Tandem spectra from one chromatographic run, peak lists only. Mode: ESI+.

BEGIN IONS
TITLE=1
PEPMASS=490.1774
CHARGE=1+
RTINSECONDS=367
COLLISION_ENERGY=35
147.9803 100
341.1809 2
342.1247 2
357.0977 2
419.0428 1
471.1844 2
END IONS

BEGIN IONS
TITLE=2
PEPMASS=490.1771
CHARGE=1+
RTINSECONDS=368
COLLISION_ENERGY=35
147.9649 100
470.8763 2
END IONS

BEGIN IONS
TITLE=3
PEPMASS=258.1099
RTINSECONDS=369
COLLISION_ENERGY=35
104.0373 100
105.0317 6
END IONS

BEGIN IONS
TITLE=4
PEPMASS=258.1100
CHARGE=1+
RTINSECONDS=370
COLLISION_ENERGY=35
104.0548 100
105.0696 5
END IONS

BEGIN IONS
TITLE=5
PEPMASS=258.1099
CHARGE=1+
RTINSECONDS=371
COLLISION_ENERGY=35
104.0519 100
105.0762 6
END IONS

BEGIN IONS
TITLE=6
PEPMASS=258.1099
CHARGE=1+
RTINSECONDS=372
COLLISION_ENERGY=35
104.0505 100
105.0560 6
END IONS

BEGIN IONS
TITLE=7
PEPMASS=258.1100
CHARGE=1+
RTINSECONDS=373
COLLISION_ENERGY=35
104.1154 100
105.1088 4
END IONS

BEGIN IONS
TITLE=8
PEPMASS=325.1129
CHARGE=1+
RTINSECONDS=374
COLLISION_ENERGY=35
127.0694 4
144.9550 7
162.9916 9
199.0792 2
211.0298 1
216.9855 2
223.0515 2
228.9987 1
240.9568 1
247.0754 3
252.9464 7
257.9924 2
258.9433 12
268.1428 2
271.1051 22
288.8952 100
307.0545 5
END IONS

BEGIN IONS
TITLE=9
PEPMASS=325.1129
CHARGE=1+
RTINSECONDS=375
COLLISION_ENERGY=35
127.0090 5
145.0192 6
162.9188 10
199.0522 1
216.9315 2
222.9325 2
229.0709 2
241.1005 1
247.0613 3
253.0340 8
258.3096 3
258.9272 12
268.1955 2
270.9847 25
288.8524 100
306.9048 6
END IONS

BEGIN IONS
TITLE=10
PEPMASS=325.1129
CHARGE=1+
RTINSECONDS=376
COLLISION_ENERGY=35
127.0390 5
145.0284 6
162.9099 11
192.8881 1
199.0892 2
211.0604 1
216.9811 3
222.9327 2
229.0933 1
241.0129 1
247.0940 3
253.0309 9
258.1521 1
258.9023 14
268.1673 1
271.1010 24
288.1808 9
288.8232 100
307.1145 5
END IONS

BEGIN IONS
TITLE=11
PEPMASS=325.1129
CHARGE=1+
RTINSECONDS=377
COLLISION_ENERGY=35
127.0327 5
145.0725 6
162.9247 10
199.0946 1
217.0301 2
222.9875 2
229.0944 1
241.1111 1
247.1224 4
252.9872 7
268.1911 2
270.9308 21
288.7805 100
307.0186 7
END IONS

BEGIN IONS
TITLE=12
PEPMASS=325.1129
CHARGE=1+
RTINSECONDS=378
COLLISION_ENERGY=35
127.1476 6
144.9041 7
162.8916 12
193.0013 1
199.0889 2
216.9687 3
223.0837 2
228.9163 2
240.9146 1
247.0097 3
253.0153 9
258.8550 14
268.3024 2
270.9533 27
288.1960 10
288.8522 100
307.0020 6
END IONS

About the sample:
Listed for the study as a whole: Lotus japonicus, blank sample
Mass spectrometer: LTQ-FT (Thermo Fisher Scientific)
Sample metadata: organism: Lotus japonicus; ecotype: MG-20; tissue: flower
Project: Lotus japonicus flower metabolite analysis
